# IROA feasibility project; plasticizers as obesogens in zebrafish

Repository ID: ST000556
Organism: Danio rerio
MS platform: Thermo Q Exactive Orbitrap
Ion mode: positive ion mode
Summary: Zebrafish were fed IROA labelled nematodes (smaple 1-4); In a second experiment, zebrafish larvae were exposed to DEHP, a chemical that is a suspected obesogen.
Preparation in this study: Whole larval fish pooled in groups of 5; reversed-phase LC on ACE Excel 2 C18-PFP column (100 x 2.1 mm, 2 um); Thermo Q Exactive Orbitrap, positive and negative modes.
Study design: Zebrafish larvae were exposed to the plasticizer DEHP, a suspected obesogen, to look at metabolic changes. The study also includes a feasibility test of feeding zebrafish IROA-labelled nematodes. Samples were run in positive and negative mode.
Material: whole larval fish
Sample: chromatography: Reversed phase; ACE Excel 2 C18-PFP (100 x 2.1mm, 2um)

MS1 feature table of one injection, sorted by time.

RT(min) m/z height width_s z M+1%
13.54 88.076 1.2e5 16 1 6
13.54 167.034 3.0e5 2 1 9
13.54 79.018 8.6e4 5 - -
13.54 89.507 4.4e4 3 - -
13.55 81.521 3.2e5 1 - -
13.56 85.076 3.9e4 1 - -
13.57 155.070 7.1e4 3 - -
13.58 149.059 1.4e5 3 1 12
13.58 315.122 5.4e4 2 1 24
13.58 81.521 3.2e5 4 - -
13.58 322.271 7.7e4 2 1 21
13.58 229.143 7.4e4 3 - -
13.58 282.279 7.4e4 3 1 21
13.58 251.124 4.0e4 2 - -
13.59 228.269 1.9e5 8 1 18
13.59 430.888 9.0e4 2 - -
13.59 432.886 7.3e4 2 1 11
13.59 428.890 4.5e4 3 - -
13.61 199.169 1.8e5 3 1 13
13.61 181.159 4.7e4 4 - -
13.62 444.307 1.1e5 3 1 23
13.62 271.227 9.5e4 3 1 16
13.62 79.018 7.5e4 2 - -
13.62 457.302 7.3e4 3 1 20
13.62 437.205 6.5e4 2 1 26
13.62 499.314 4.4e4 3 1 20
13.64 81.521 3.2e5 3 - -
13.64 324.286 2.7e5 3 1 19
13.65 89.507 4.5e4 2 - -
13.66 264.253 1.1e5 3 1 14
13.67 153.127 4.1e4 3 - -
13.67 117.070 4.0e4 3 - -
13.68 81.521 2.9e5 3 - -
13.68 392.255 3.9e4 2 - -
13.69 170.097 7.9e4 3 - -
13.69 90.507 4.2e4 11 - -
13.70 251.128 5.3e4 3 - -
13.70 89.507 4.2e4 3 - -
13.72 258.279 2.3e5 3 1 18
13.72 282.279 6.6e4 3 1 22
13.72 322.271 6.5e4 3 1 24
13.73 240.232 9.4e4 24 - -
13.74 271.227 7.7e4 7 - -
13.74 211.206 5.1e4 6 1 15
13.74 88.076 1.1e5 5 - -
13.77 81.521 2.6e5 3 - -
13.77 117.070 5.2e4 3 - -
13.78 297.241 8.7e4 4 1 21
13.78 319.223 6.4e4 4 - -
13.78 255.232 4.9e4 3 - -
13.80 251.070 2.1e5 3 1 18
13.80 325.144 1.1e5 3 1 25
13.80 267.195 7.9e4 3 1 17
13.80 197.096 6.0e4 3 1 16
13.80 370.201 4.8e4 2 1 19
13.81 88.076 1.1e5 10 - -
13.81 85.076 5.1e4 1 - -
13.81 221.117 7.0e4 3 1 19
13.81 277.178 4.6e4 3 1 20
13.84 219.175 9.1e4 3 1 15
13.84 237.184 5.9e4 3 1 17
13.84 260.201 4.9e4 3 - -
13.84 125.060 3.9e4 3 - -
13.84 271.227 7.2e4 3 1 14
13.85 81.521 2.6e5 3 - -
13.85 79.018 6.8e4 3 - -
13.86 99.055 8.7e4 132 - -
13.86 85.076 5.8e4 1 - -
13.89 79.018 6.3e4 3 - -
13.90 81.521 2.3e5 2 - -
13.90 297.081 2.0e5 3 1 25
13.90 223.063 1.6e5 3 - -
13.90 167.055 1.4e5 3 - -
13.90 445.254 1.0e5 3 1 29
13.90 149.045 9.4e4 3 - -
13.90 406.139 8.6e4 3 1 36
13.90 427.068 8.5e4 3 1 41
13.90 405.262 6.6e4 3 1 31
13.91 190.071 1.0e5 3 - -
13.91 420.155 5.4e4 3 1 38
13.91 221.153 6.6e4 3 1 12
13.91 321.239 6.0e4 3 1 18
13.91 281.247 5.9e4 4 1 20
13.91 299.257 5.0e4 3 - -
13.92 243.135 4.8e4 3 1 18
13.92 271.227 5.7e4 3 1 20
13.96 377.266 6.5e4 4 1 21
13.96 255.232 6.1e4 3 1 18
13.96 355.283 4.5e4 4 - -
13.97 327.250 6.2e4 3 1 21
13.97 237.184 5.1e4 3 1 16
13.97 305.267 5.0e4 7 1 19
13.97 81.521 2.2e5 3 - -
13.97 322.294 5.7e4 4 1 20
13.98 79.018 6.1e4 5 - -
13.98 272.257 3.9e4 4 1 23
13.98 349.270 5.0e4 3 1 22
13.98 225.221 4.4e4 7 - -
14.01 325.144 1.6e5 2 1 20
14.01 85.076 7.4e4 1 - -
14.02 81.521 2.0e5 2 - -
14.02 703.215 5.0e4 15 - -
14.02 88.076 1.2e5 22 - -
14.03 271.227 5.8e4 3 1 20
14.03 79.018 5.8e4 2 - -
14.04 84.058 4.0e4 5 - -
14.04 85.076 4.3e4 2 - -
14.05 702.215 6.2e4 17 - -
14.06 410.348 7.5e4 3 1 24
14.06 707.167 5.8e4 17 1 70
14.06 197.153 4.1e4 4 - -
14.07 209.154 1.9e5 3 1 13
14.07 81.521 1.8e5 2 - -
14.07 153.091 1.4e5 3 1 9
14.07 79.018 5.5e4 3 - -
14.08 327.076 1.2e5 2 1 20
14.10 79.018 4.9e4 6 - -
14.11 81.521 1.6e5 3 - -
14.13 81.521 1.7e5 4 - -
14.13 295.226 4.3e4 4 1 21
14.14 366.320 1.8e5 3 1 22
14.14 283.224 1.5e5 3 1 17
14.14 261.242 9.5e4 3 1 19
14.14 349.294 8.7e4 3 1 21
14.14 371.277 9.0e4 3 1 23
14.16 363.220 2.3e5 3 1 22
14.16 271.227 4.8e4 3 1 16
14.16 385.201 4.0e4 3 - -
14.16 300.289 4.8e4 4 1 19
14.18 199.169 9.6e4 3 1 12
14.19 255.232 9.0e4 3 1 18
14.19 320.220 5.6e4 3 1 24
14.20 308.222 2.9e5 3 1 22
14.20 161.096 2.8e5 3 1 10
14.20 315.135 2.3e5 3 1 17
14.20 306.205 8.2e4 3 1 22
14.20 337.211 8.1e4 3 1 19
14.20 335.234 7.4e4 3 1 23
14.20 316.321 6.1e4 4 1 26
14.20 175.112 4.6e4 3 - -
14.20 163.075 4.1e4 3 - -
14.20 336.215 6.2e4 3 - -
14.21 322.293 2.4e5 3 1 19
14.21 327.250 1.7e5 3 1 18
14.21 305.267 1.6e5 3 1 25
14.21 85.076 6.3e4 1 - -
14.22 81.521 1.5e5 4 - -
14.22 365.265 5.5e4 6 1 26
14.23 84.058 4.5e4 14 - -
14.23 213.185 6.7e4 5 1 16
14.23 546.401 5.0e4 4 1 33
14.27 283.262 1.2e5 3 1 21
14.28 365.135 8.9e4 3 1 25
14.28 343.154 3.9e4 3 1 29
14.28 163.075 1.0e5 3 1 12
14.29 233.190 1.2e5 3 1 18
14.29 218.153 1.1e5 3 - -
14.29 251.200 5.5e4 3 1 17
14.29 281.247 4.2e4 3 - -
14.30 81.521 1.4e5 2 - -
14.31 502.371 6.6e4 5 1 30
14.31 283.224 2.8e5 3 1 18
14.31 261.242 2.5e5 3 1 16
14.31 278.269 9.5e4 3 1 22
14.33 88.076 1.1e5 3 - -
14.33 81.521 1.3e5 3 - -
14.34 269.247 2.4e5 3 1 21
14.34 291.229 1.3e5 3 1 17
14.34 286.273 4.8e4 3 1 21
14.35 283.262 7.4e4 3 1 20
14.36 195.174 5.1e4 4 1 14
14.36 84.058 4.1e4 4 - -
14.37 458.346 1.0e5 4 1 24
14.38 81.521 1.2e5 4 - -
14.43 85.076 6.8e4 1 - -
14.44 414.322 1.3e5 4 1 27
14.44 300.290 6.2e4 5 1 26
14.44 84.058 4.5e4 4 - -
14.44 299.200 4.3e4 2 1 23
14.45 419.278 6.2e4 4 1 28
14.45 484.255 4.9e4 2 1 30
14.45 283.262 3.1e5 3 1 21
14.45 350.303 9.3e4 3 1 23
14.45 328.320 6.7e4 3 1 22
14.45 265.252 5.7e4 3 1 17
14.45 316.321 4.9e4 5 1 24
14.46 310.309 8.0e4 3 1 22
14.47 227.200 5.5e4 8 - -
14.48 221.153 6.7e4 3 1 16
14.48 85.076 5.9e4 1 - -
14.48 614.484 5.9e4 5 1 37
14.49 88.076 1.1e5 14 1 6
14.50 512.413 4.5e4 3 1 37
14.51 227.128 4.9e4 4 - -
14.51 370.295 1.3e5 4 1 22
14.52 375.251 9.1e4 4 1 31
14.53 80.948 6.7e4 114 - -
14.53 262.143 3.0e5 3 1 16
14.53 203.107 2.0e5 3 1 14
14.53 161.096 6.4e4 3 - -
14.53 85.076 6.0e4 1 - -
14.54 81.521 9.7e4 2 - -
14.54 273.184 6.6e4 3 1 21
14.55 241.215 4.1e4 34 - -
14.55 570.457 1.2e5 5 1 28
14.56 328.320 4.9e4 3 1 23
14.56 310.309 7.4e4 3 1 26
14.56 350.303 6.9e4 3 1 25
14.57 221.153 9.9e4 3 1 17
14.57 85.076 7.5e4 1 - -
14.57 84.058 4.7e4 7 - -
14.58 283.262 2.4e5 3 1 20
14.59 468.388 6.5e4 3 1 26
14.59 265.252 4.5e4 3 1 17
14.60 343.154 2.9e5 7 1 23
14.60 360.180 1.5e5 7 1 23
14.60 105.033 3.9e4 7 - -
14.61 297.241 9.3e4 3 1 21
14.61 331.223 6.3e4 3 1 25
14.63 526.431 1.8e5 6 1 27
14.64 443.238 8.1e4 8 1 28
14.64 403.247 1.1e5 7 - -
14.64 273.206 9.9e4 3 1 17
14.64 295.188 4.9e4 3 1 17
14.66 81.521 7.9e4 3 - -
14.66 424.364 1.1e5 3 1 23
14.66 429.318 4.0e4 2 - -
14.69 299.257 9.2e4 8 1 20
14.69 81.521 7.4e4 1 - -
14.70 482.405 2.8e5 6 1 28
14.70 487.357 5.2e4 7 1 33
14.70 465.378 4.3e4 5 1 35
14.70 212.053 4.1e4 3 - -
14.71 109.522 1.1e5 323 - -
14.72 91.054 9.4e4 2 - -
14.72 84.058 4.9e4 6 - -
14.72 190.050 7.8e4 3 1 14
14.72 324.217 5.8e4 3 1 20
14.72 310.200 3.9e4 2 - -
14.73 275.258 1.8e5 3 1 19
14.73 81.521 7.9e4 4 - -
14.74 297.240 1.4e5 3 1 20
14.74 88.076 1.1e5 10 - -
14.74 283.262 5.7e4 4 1 22
14.75 85.076 1.0e5 1 - -
14.75 363.308 8.6e4 3 1 22
14.75 385.290 8.1e4 3 1 20
14.75 380.335 1.9e5 3 1 24
14.75 228.269 9.4e4 5 1 16
14.76 84.058 4.7e4 6 - -
14.78 443.335 1.3e5 6 1 30
14.78 421.354 8.3e4 6 1 27
14.79 81.520 7.7e4 2 - -
14.79 213.185 4.8e4 3 - -
14.80 228.232 1.9e5 3 1 15
14.80 85.076 7.2e4 1 - -
14.81 88.076 1.1e5 4 - -
14.82 371.100 2.7e5 3 1 32
14.82 297.081 2.3e5 3 1 26
14.82 494.173 4.5e4 3 1 43
14.82 190.071 2.4e5 3 - -
14.82 167.055 2.4e5 3 - -
14.82 149.045 1.8e5 3 - -
14.82 224.062 5.7e4 3 - -
14.83 303.252 6.1e4 3 1 20
14.83 336.309 2.4e5 3 1 24
14.84 319.283 1.4e5 3 1 22
14.84 341.265 1.3e5 3 1 22
14.84 85.076 8.8e4 1 - -
14.84 88.076 1.1e5 3 - -
14.85 851.251 4.0e4 27 - -
14.86 377.324 2.1e5 6 1 21
14.86 399.308 1.9e5 7 1 24
14.86 299.257 5.9e4 3 1 24
14.86 850.252 4.9e4 23 - -
14.86 210.221 4.7e4 3 - -
14.89 238.198 9.1e4 5 - -
14.90 329.210 3.9e4 3 - -
14.94 85.076 7.6e4 1 - -
14.94 275.258 2.1e5 3 1 17
14.95 297.239 1.7e5 3 1 19
14.95 292.284 1.2e5 3 1 19
14.96 355.280 2.5e5 6 1 19
14.96 333.299 2.4e5 6 1 21
14.96 88.076 1.1e5 9 - -
14.96 151.096 5.9e4 8 - -
14.96 299.257 1.2e5 3 1 20
14.96 141.091 4.1e4 3 - -
14.97 339.289 5.5e4 4 1 30
14.99 261.185 8.4e4 3 1 17
14.99 81.521 5.2e4 2 - -
15.02 353.294 4.8e4 42 - -
15.04 199.169 2.8e5 3 1 15
15.04 111.117 1.6e5 3 1 9
15.04 309.202 4.3e4 3 1 16
15.04 304.248 4.0e4 3 - -
15.05 111.522 3.9e4 48 - -
15.05 403.231 1.2e5 2 1 22
15.05 425.216 5.2e4 3 1 28
15.06 88.076 1.1e5 8 - -
15.06 85.076 6.9e4 1 - -
15.07 301.215 6.7e4 3 1 17
15.07 289.273 1.2e5 7 1 19
15.07 311.255 1.2e5 7 1 22
15.07 306.299 9.5e4 6 1 17
15.07 107.070 4.4e4 7 - -
15.09 299.257 1.0e5 3 1 20
15.10 184.073 6.5e4 68 - -
15.10 255.231 4.6e4 19 - -
15.12 349.201 2.0e5 3 1 21
15.12 371.182 1.9e5 3 1 24
15.12 366.226 8.3e4 3 1 24
15.12 219.065 4.0e4 2 - -
15.16 84.058 4.8e4 20 - -
15.18 300.290 1.8e5 3 1 21
15.18 725.558 7.2e4 55 - -
15.19 85.076 8.3e4 1 - -
15.19 312.325 3.9e4 12 - -
15.19 344.288 1.2e5 52 - -
15.20 125.096 3.0e5 3 1 9
15.20 143.106 6.1e4 3 - -
15.20 403.247 5.3e4 3 1 30
15.21 443.238 1.5e5 3 1 24
15.21 438.283 9.6e4 3 1 27
15.21 704.578 2.0e5 57 - -
15.22 85.076 9.4e4 1 - -
15.22 81.521 4.6e4 2 - -
15.23 221.153 1.3e5 3 1 16
15.23 90.526 1.1e5 2 - -
15.23 253.288 5.1e4 15 - -
15.24 280.263 4.4e4 3 1 17
15.24 81.521 4.0e4 7 - -
15.26 149.023 1.7e5 7 - -
15.26 424.306 5.1e4 3 1 22
15.26 438.379 3.9e4 4 1 23
15.26 429.261 2.0e5 3 1 23
15.26 352.791 1.7e5 57 - -
15.26 705.582 6.0e4 55 - -
15.27 84.058 4.3e4 3 - -
15.29 85.076 7.2e4 1 - -
15.32 85.076 7.9e4 1 - -
15.33 283.262 4.2e4 5 1 21
15.34 90.526 1.1e5 5 - -
15.34 327.325 3.9e4 46 - -
15.35 394.353 6.5e4 4 1 21
15.36 90.526 1.1e5 1 - -
15.36 88.076 1.1e5 12 - -
15.36 356.353 4.0e4 3 - -
15.37 84.057 4.4e4 1 - -
15.37 85.076 8.4e4 1 - -
15.40 84.058 5.0e4 9 - -
15.42 119.086 2.6e5 2 1 10
15.42 338.342 5.7e4 8 1 23
15.43 356.353 4.3e4 3 1 25
15.43 81.520 4.0e4 2 - -
15.44 217.159 4.6e4 3 1 16
15.44 221.153 2.1e5 3 1 16
15.44 350.325 6.2e4 4 1 27
15.45 228.232 4.9e4 4 1 21
15.46 331.339 1.4e5 6 1 14
15.46 88.076 1.1e5 2 - -
15.46 85.076 9.3e4 2 - -
15.46 433.993 3.9e4 8 1 26
15.47 80.948 6.6e4 25 - -
15.49 149.023 1.4e5 5 1 9
15.49 279.158 1.2e5 4 1 18
15.49 167.034 4.4e4 3 - -
15.49 251.047 8.0e4 3 1 17
15.49 459.244 4.0e4 55 - -
15.50 85.076 1.5e5 1 - -
15.50 429.261 6.4e4 3 1 28
15.50 88.076 1.1e5 5 - -
15.50 407.278 7.3e4 4 1 30
15.56 85.076 9.8e4 1 - -
15.56 84.057 4.1e4 1 - -
15.57 85.076 1.2e5 1 - -
15.58 135.080 7.7e4 3 - -
15.58 286.309 4.7e4 6 - -
15.61 311.294 1.1e5 3 1 23
15.61 85.076 1.2e5 2 - -
15.62 90.977 1.1e5 118 - -
15.62 371.315 4.6e4 7 1 25
15.65 85.076 9.3e4 1 - -
15.66 279.231 5.7e4 15 1 23
15.66 84.058 4.9e4 7 - -
15.67 297.081 4.2e4 3 1 27
15.67 559.132 2.9e5 3 1 51
15.67 223.063 1.7e5 3 - -
15.67 519.141 1.4e5 3 1 55
15.67 538.147 4.7e4 3 1 53
15.67 433.991 4.0e4 8 - -
15.67 149.044 4.0e4 3 - -
15.67 537.148 7.5e4 3 - -
15.67 190.071 5.6e4 3 - -
15.67 167.055 5.3e4 3 - -
15.67 353.171 4.3e4 3 1 27
15.68 331.190 1.3e5 3 1 25
15.69 925.270 4.7e4 15 - -
15.70 85.076 1.2e5 3 - -
15.70 99.055 1.1e5 8 - -
